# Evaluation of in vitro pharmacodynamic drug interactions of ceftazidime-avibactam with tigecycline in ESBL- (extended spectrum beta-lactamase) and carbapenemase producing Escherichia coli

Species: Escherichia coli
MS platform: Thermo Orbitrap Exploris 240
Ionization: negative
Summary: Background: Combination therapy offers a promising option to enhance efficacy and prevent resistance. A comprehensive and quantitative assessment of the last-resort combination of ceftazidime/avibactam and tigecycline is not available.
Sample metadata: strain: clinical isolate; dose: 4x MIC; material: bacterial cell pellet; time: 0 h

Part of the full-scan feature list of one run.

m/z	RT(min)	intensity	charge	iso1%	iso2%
131.0364	0.01	3.4e5	-	-	-
66.0098	0.01	3.4e5	-	-	-
90.0098	0.01	2.6e5	-	-	-
137.0358	0.01	8.4e4	-	-	-
160.0630	0.01	7.9e4	-	-	-
184.0631	0.03	1.2e5	-	-	-
211.0740	0.03	6.7e4	-	-	-
198.0788	0.04	2.6e5	-	-	-
213.0896	0.04	2.4e5	-	-	-
225.0896	0.04	1.9e5	-	-	-
210.0788	0.04	1.6e5	-	-	-
200.0944	0.04	1.4e5	-	-	-
175.0627	0.04	1.4e5	-	-	-
185.0835	0.04	1.4e5	-	-	-
183.0678	0.04	1.3e5	-	-	-
212.0944	0.04	1.2e5	-	-	-
237.0896	0.04	9.9e4	-	-	-
227.1053	0.04	9.9e4	-	-	-
169.0522	0.04	9.2e4	-	-	-
239.1053	0.04	9.2e4	-	-	-
214.0737	0.04	8.7e4	-	-	-
202.0737	0.04	8.4e4	-	-	-
174.0787	0.04	7.8e4	-	-	-
252.1005	0.04	7.4e4	-	-	-
216.0892	0.04	7.4e4	-	-	-
196.0630	0.04	7.4e4	-	-	-
251.1053	0.04	7.2e4	-	-	-
228.0893	0.04	6.7e4	-	-	-
224.0944	0.04	6.5e4	-	-	-
243.1002	0.04	6.3e4	-	-	-
204.0892	0.04	6.2e4	-	-	-
101.0609	0.06	7.1e5	-	-	-
66.0099	0.07	3.6e5	-	-	-
90.0099	0.07	2.8e5	-	-	-
131.0365	0.07	1.6e5	-	-	-
136.8633	0.08	6.3e4	-	-	-
167.8369	0.10	5.5e5	-	-	-
136.8633	0.13	6.5e4	-	-	-
61.0182	0.14	2.1e6	-	-	-
73.0303	0.14	8.7e4	-	-	-
65.0146	0.15	1.3e6	-	-	-
107.0364	0.15	4.7e5	-	-	-
145.0522	0.15	3.5e5	-	-	-
131.0365	0.15	1.8e5	-	-	-
146.0725	0.15	7.2e4	-	-	-
61.0182	0.19	2.0e6	-	-	-
141.0171	0.19	6.5e5	-	-	-
121.0296	0.19	6.9e4	-	-	-
136.8633	0.19	6.7e4	-	-	-
61.0181	0.21	2.0e6	-	-	-
65.0146	0.21	1.1e6	-	-	-
119.0171	0.21	3.2e5	-	-	-
61.0182	0.24	2.0e6	-	-	-
167.8369	0.24	5.2e5	-	-	-
145.0521	0.24	3.2e5	-	-	-
169.8338	0.26	4.8e5	-	-	-
136.8633	0.27	7.7e4	-	-	-
61.0181	0.28	2.1e6	-	-	-
66.0098	0.30	1.2e5	-	-	-
188.0943	0.30	7.6e4	-	-	-
65.0146	0.31	1.9e6	-	-	-
83.0251	0.31	1.5e6	1	3	-
109.0408	0.31	7.3e5	-	-	-
91.0302	0.31	6.4e5	-	-	-
107.0364	0.31	5.5e5	-	-	-
171.0678	0.31	5.3e5	1	9	-
145.0521	0.31	5.1e5	-	-	-
132.0569	0.31	4.4e5	1	7	-
124.0518	0.31	4.4e5	-	-	-
157.0522	0.31	4.0e5	-	-	-
186.0787	0.31	3.9e5	-	-	-
130.0412	0.31	3.5e5	-	-	-
92.0255	0.31	3.5e5	-	-	-
159.0678	0.31	3.2e5	-	-	-
120.0568	0.31	3.2e5	-	-	-
107.0445	0.31	3.1e5	-	-	-
133.0521	0.31	3.0e5	-	-	-
163.0627	0.31	2.9e5	-	-	-
118.0412	0.31	2.8e5	-	-	-
131.0364	0.31	2.6e5	-	-	-
198.0786	0.31	2.3e5	-	-	-
105.0459	0.31	2.3e5	-	-	-
172.0631	0.31	2.1e5	-	-	-
173.0834	0.31	2.1e5	-	-	-
82.0299	0.31	2.1e5	-	-	-
213.0896	0.31	2.0e5	-	-	-
147.0678	0.31	2.0e5	-	-	-
150.0675	0.31	1.9e5	-	-	-
67.0302	0.31	1.9e5	-	-	-
148.0518	0.31	1.9e5	-	-	-
123.0565	0.31	1.7e5	-	-	-
225.0896	0.31	1.7e5	-	-	-
200.0943	0.31	1.6e5	-	-	-
121.0521	0.31	1.6e5	-	-	-
175.0627	0.31	1.6e5	-	-	-
97.0408	0.31	1.5e5	-	-	-
65.9986	0.31	1.5e5	-	-	-
138.0674	0.31	1.5e5	-	-	-
122.0361	0.31	1.5e5	-	-	-
116.0255	0.31	1.4e5	-	-	-
110.0361	0.31	1.4e5	-	-	-
161.0834	0.31	1.4e5	-	-	-
136.0518	0.31	1.4e5	-	-	-
189.0784	0.31	1.4e5	-	-	-
210.0786	0.31	1.3e5	-	-	-
95.0252	0.31	1.3e5	-	-	-
177.0784	0.31	1.3e5	-	-	-
90.0098	0.31	1.3e5	-	-	-
134.0361	0.31	1.3e5	-	-	-
144.0569	0.31	1.3e5	-	-	-
184.0630	0.31	1.3e5	-	-	-
237.0895	0.31	1.3e5	-	-	-
212.0943	0.31	1.2e5	-	-	-
183.0678	0.31	1.2e5	-	-	-
146.0725	0.31	1.1e5	-	-	-
162.0675	0.31	1.1e5	-	-	-
185.0835	0.31	1.1e5	-	-	-
202.0736	0.31	1.1e5	-	-	-
96.0568	0.31	1.0e5	-	-	-
107.0252	0.31	1.0e5	-	-	-
134.0725	0.31	1.0e5	-	-	-
227.1052	0.31	9.7e4	-	-	-
190.0737	0.31	9.5e4	-	-	-
239.1052	0.31	8.8e4	-	-	-
108.0568	0.31	8.8e4	-	-	-
252.1004	0.31	8.7e4	-	-	-
156.0569	0.31	8.7e4	-	-	-
187.0627	0.31	8.4e4	-	-	-
173.0470	0.31	8.1e4	-	-	-
211.0739	0.31	8.0e4	-	-	-
196.0630	0.31	7.8e4	-	-	-
158.0474	0.31	7.7e4	-	-	-
160.0518	0.31	7.6e4	-	-	-
81.0459	0.31	7.4e4	-	-	-
174.0787	0.31	7.3e4	-	-	-
158.0725	0.31	7.3e4	-	-	-
149.0470	0.31	7.1e4	-	-	-
224.0943	0.31	7.1e4	-	-	-
182.0475	0.31	7.0e4	-	-	-
216.0892	0.31	6.9e4	-	-	-
164.0467	0.31	6.4e4	-	-	-
199.0738	0.31	6.2e4	-	-	-
155.0019	0.33	8.4e5	-	-	-
141.0171	0.34	6.7e5	-	-	-
130.0412	0.36	3.3e5	-	-	-
132.0569	0.36	3.2e5	-	-	-
90.0099	0.36	1.4e5	-	-	-
136.8634	0.37	7.2e4	-	-	-
167.8369	0.40	5.4e5	-	-	-
107.0364	0.41	5.8e5	-	-	-
141.0171	0.43	6.7e5	-	-	-
119.0171	0.43	3.3e5	-	-	-
109.0408	0.44	7.6e5	-	-	-
91.0302	0.44	6.8e5	1	5	-
145.0521	0.44	6.0e5	-	-	-
124.0518	0.44	5.0e5	-	-	-
107.0445	0.44	4.4e5	-	-	-
130.0412	0.44	4.1e5	-	-	-
92.0255	0.44	3.9e5	-	-	-
120.0569	0.44	3.5e5	-	-	-
133.0521	0.44	3.3e5	-	-	-
157.0522	0.44	3.2e5	-	-	-
131.0364	0.44	3.1e5	-	-	-
186.0787	0.44	3.0e5	1	12	-
118.0412	0.44	2.9e5	-	-	-
159.0679	0.44	2.5e5	-	-	-
147.0678	0.44	2.0e5	-	-	-
121.0521	0.44	1.9e5	-	-	-
148.0518	0.44	1.9e5	-	-	-
110.0361	0.44	1.8e5	-	-	-
136.0518	0.44	1.7e5	-	-	-
122.0361	0.44	1.5e5	-	-	-
138.0674	0.44	1.5e5	-	-	-
90.0099	0.44	1.4e5	-	-	-
66.0098	0.44	1.3e5	-	-	-
96.0568	0.44	1.2e5	-	-	-
104.0256	0.44	1.2e5	-	-	-
116.0256	0.44	1.2e5	-	-	-
175.0627	0.44	1.2e5	-	-	-
146.0726	0.44	1.1e5	-	-	-
108.0568	0.44	1.1e5	-	-	-
108.0204	0.44	8.9e4	-	-	-
106.0437	0.44	6.1e4	-	-	-
161.0835	0.47	1.1e5	-	-	-
169.8338	0.50	4.6e5	-	-	-
73.0303	0.50	8.5e4	-	-	-
121.0296	0.50	7.4e4	-	-	-
141.0171	0.51	6.7e5	-	-	-
171.0679	0.52	4.5e5	1	7	-
198.0787	0.52	2.4e5	1	10	-
213.0896	0.52	2.0e5	-	-	-
225.0896	0.52	1.6e5	-	-	-
183.0678	0.52	1.3e5	-	-	-
189.0784	0.52	1.3e5	-	-	-
210.0787	0.52	1.2e5	-	-	-
212.0944	0.52	1.1e5	-	-	-
185.0836	0.52	1.0e5	-	-	-
237.0895	0.52	1.0e5	-	-	-
196.0630	0.52	9.9e4	-	-	-
216.0893	0.52	8.9e4	-	-	-
205.0732	0.52	8.4e4	-	-	-
214.0737	0.52	8.4e4	-	-	-
187.0628	0.52	8.1e4	-	-	-
188.0944	0.52	8.1e4	-	-	-
174.0787	0.52	7.6e4	-	-	-
202.0737	0.52	7.5e4	-	-	-
204.0892	0.52	7.1e4	-	-	-
224.0943	0.52	6.4e4	-	-	-
107.0364	0.55	6.0e5	-	-	-
145.0522	0.55	4.6e5	-	-	-
107.0445	0.55	3.3e5	-	-	-
130.0412	0.55	2.8e5	-	-	-
131.0365	0.55	2.4e5	-	-	-
105.0460	0.55	1.8e5	-	-	-
65.9986	0.55	1.6e5	-	-	-
134.0362	0.55	1.5e5	-	-	-
66.0098	0.55	1.5e5	-	-	-
150.0675	0.55	1.4e5	-	-	-
144.0569	0.55	1.2e5	-	-	-
96.0568	0.55	1.1e5	-	-	-
134.0726	0.55	8.8e4	1	15	-
107.0252	0.55	8.5e4	-	-	-
121.0409	0.55	6.1e4	-	-	-
167.8369	0.58	4.7e5	-	-	-
131.0365	0.59	1.8e5	-	-	-
136.8632	0.65	8.1e4	-	-	-
141.0171	0.66	7.2e5	-	-	-
119.0171	0.66	3.5e5	-	-	-
171.8320	0.66	2.3e5	-	-	-
673.5115	0.66	1.4e5	-	-	-
160.9357	0.66	9.1e4	-	-	-
683.5403	0.67	6.8e5	1	47	-
489.2778	0.67	4.7e5	1	32	-
70.9495	0.67	2.3e5	-	-	-
697.5560	0.68	1.9e6	1	54	15
581.5264	0.68	6.0e5	1	38	-
70.8380	0.68	5.4e5	-	-	-
609.5574	0.68	4.7e5	1	47	27
569.4725	0.68	4.0e5	1	55	-
66.1720	0.68	2.9e5	-	-	-
653.5348	0.68	2.3e5	-	-	-
705.5975	0.68	2.2e5	1	72	-
726.5576	0.68	2.1e5	-	-	-
69.2866	0.68	1.6e5	-	-	-
314.0779	0.68	1.6e5	-	-	-
166.0406	0.68	1.4e5	-	-	-
70.8374	0.68	7.4e4	-	-	-
165.0410	0.69	1.2e6	-	-	-
727.5662	0.69	9.4e5	1	48	14
366.3383	0.69	9.2e5	1	25	-
313.0787	0.69	9.2e5	-	-	-
651.6043	0.69	8.7e5	1	45	-
567.5107	0.69	8.0e5	1	47	22
571.4975	0.69	5.6e5	1	34	-
701.5299	0.69	4.1e5	1	71	-
599.5301	0.69	4.0e5	-	-	-
625.5048	0.69	3.3e5	1	45	-
471.4421	0.69	2.8e5	-	-	-
651.5202	0.69	1.9e5	1	49	-
352.3227	0.69	1.8e5	-	-	-
527.4684	0.69	1.7e5	-	-	-
91.0221	0.69	1.5e5	-	-	-
501.4164	0.69	1.5e5	-	-	-
601.5249	0.69	1.4e5	-	-	-
485.2829	0.69	1.4e5	-	-	-
384.3490	0.69	1.3e5	-	-	-
555.5361	0.69	1.3e5	-	-	-
609.5212	0.69	1.3e5	-	-	-
483.4058	0.69	1.2e5	-	-	-
713.5511	0.69	9.6e4	-	-	-
599.4895	0.69	9.1e4	-	-	-
407.3900	0.70	2.0e6	1	26	-
451.4525	0.70	1.8e6	1	33	8
493.4992	0.70	1.2e6	1	30	-
310.2754	0.70	1.2e6	1	20	-
423.4213	0.70	1.0e6	1	32	-
449.4368	0.70	8.7e5	1	31	-
535.5461	0.70	8.6e5	1	34	-
465.4678	0.70	8.6e5	1	39	-
403.2357	0.70	7.8e5	1	20	-
491.4836	0.70	7.8e5	1	36	-
428.3749	0.70	6.7e5	1	28	-
396.2186	0.70	6.7e5	-	-	-
577.5930	0.70	6.3e5	1	37	-
507.5146	0.70	5.2e5	1	33	-
351.3272	0.70	5.2e5	-	-	-
533.5304	0.70	4.2e5	1	34	36
396.3488	0.70	4.2e5	-	-	-
598.5164	0.70	3.9e5	-	-	-
443.2478	0.70	3.8e5	-	-	-
549.5616	0.70	3.7e5	1	58	-
410.3281	0.70	3.7e5	-	-	-
619.6398	0.70	3.6e5	1	39	-
338.3069	0.70	3.4e5	-	-	-
539.4796	0.70	3.3e5	-	-	-
296.2597	0.70	3.3e5	-	-	-
412.3803	0.70	3.2e5	-	-	-
442.3907	0.70	3.1e5	-	-	-
352.2135	0.70	3.1e5	-	-	-
435.4213	0.70	3.0e5	-	-	-
575.5772	0.70	2.9e5	-	-	-
393.3745	0.70	2.9e5	-	-	-
400.3439	0.70	2.8e5	-	-	-
626.5475	0.70	2.6e5	-	-	-
591.6086	0.70	2.6e5	-	-	-
485.4214	0.70	2.6e5	-	-	-
443.3748	0.70	2.4e5	-	-	-
414.3595	0.70	2.3e5	-	-	-
282.2442	0.70	2.3e5	-	-	-
513.4889	0.70	2.1e5	-	-	-
429.3953	0.70	2.0e5	-	-	-
351.2334	0.70	2.0e5	-	-	-
167.0715	0.70	2.0e5	-	-	-
426.3594	0.70	1.9e5	-	-	-
848.5337	0.70	1.8e5	-	-	-
463.4525	0.70	1.8e5	-	-	-
324.2913	0.70	1.7e5	-	-	-
507.4783	0.70	1.6e5	-	-	-
313.2862	0.70	1.6e5	-	-	-
369.3491	0.70	1.6e5	-	-	-
479.4839	0.70	1.6e5	-	-	-
459.4060	0.70	1.5e5	-	-	-
395.2628	0.70	1.5e5	-	-	-
396.3936	0.70	1.4e5	-	-	-
597.5827	0.70	1.3e5	-	-	-
471.4059	0.70	1.2e5	-	-	-
457.3904	0.70	1.2e5	-	-	-
427.3433	0.70	1.1e5	-	-	-
578.5267	0.70	1.1e5	-	-	-
513.4529	0.70	1.0e5	-	-	-
563.5519	0.70	1.0e5	-	-	-
499.4006	0.70	9.9e4	-	-	-
487.4369	0.70	9.8e4	-	-	-
606.5577	0.70	8.5e4	-	-	-
365.3430	0.71	1.9e6	1	22	12
250.1450	0.71	1.7e6	1	15	-
381.3745	0.71	1.6e6	1	29	-
233.1912	0.71	1.6e6	1	18	-
419.2305	0.71	8.4e5	1	25	-
353.3430	0.71	8.4e5	1	24	-
372.3125	0.71	5.6e5	-	-	-
381.2476	0.71	4.7e5	-	-	-
406.2355	0.71	4.1e5	-	-	-
386.3280	0.71	3.9e5	-	-	-
379.3589	0.71	3.7e5	-	-	-
465.4317	0.71	2.5e5	-	-	-
437.4366	0.71	2.2e5	-	-	-
357.3016	0.71	2.0e5	-	-	-
297.0474	0.71	1.9e5	-	-	-
343.3224	0.71	1.7e5	-	-	-
387.3489	0.71	1.6e5	-	-	-
475.3389	0.71	1.6e5	-	-	-
399.3124	0.71	1.4e5	-	-	-
617.6236	0.71	1.4e5	-	-	-
401.2913	0.71	1.2e5	-	-	-
384.3123	0.71	1.2e5	-	-	-
83.0252	0.72	1.8e6	-	-	-
420.2510	0.72	1.6e6	1	23	-
65.0146	0.72	1.3e6	-	-	-
417.3228	0.72	9.4e5	1	26	-
349.2423	0.72	6.7e5	-	-	-
389.2916	0.72	6.6e5	-	-	-
437.2410	0.72	6.4e5	-	-	-
408.2145	0.72	6.3e5	-	-	-
428.3386	0.72	5.9e5	-	-	-
109.0409	0.72	5.6e5	-	-	-
317.1396	0.72	5.2e5	-	-	-
320.1618	0.72	4.5e5	-	-	-
367.2318	0.72	4.5e5	-	-	-
91.0302	0.72	4.3e5	-	-	-
401.3280	0.72	3.3e5	-	-	-
92.0255	0.72	3.2e5	-	-	-
359.3172	0.72	3.2e5	-	-	-
714.5783	0.72	2.8e5	-	-	-
262.1813	0.72	2.7e5	-	-	-
68.0142	0.72	2.6e5	-	-	-
159.0678	0.72	2.5e5	-	-	-
181.0872	0.72	2.2e5	-	-	-
270.2077	0.72	2.2e5	-	-	-
401.3644	0.72	2.1e5	-	-	-
700.5636	0.72	2.1e5	-	-	-
661.6866	0.72	2.0e5	-	-	-
359.2808	0.72	2.0e5	-	-	-
301.2749	0.72	1.9e5	-	-	-
453.2362	0.72	1.8e5	-	-	-
399.3487	0.72	1.5e5	-	-	-
600.5325	0.72	1.5e5	-	-	-
477.4682	0.72	1.2e5	-	-	-
389.2738	0.72	9.4e4	-	-	-
221.1549	0.73	1.9e6	1	15	-
155.0019	0.73	9.9e5	-	-	-
321.2108	0.73	8.7e5	1	20	-
453.3954	0.73	6.9e5	1	33	-
412.3439	0.73	6.4e5	-	-	-
298.1660	0.73	5.7e5	-	-	-
381.3380	0.73	4.2e5	-	-	-
395.3900	0.73	3.9e5	-	-	-
787.5123	0.73	3.6e5	-	-	-
281.2125	0.73	3.3e5	-	-	-
417.2513	0.73	2.7e5	-	-	-
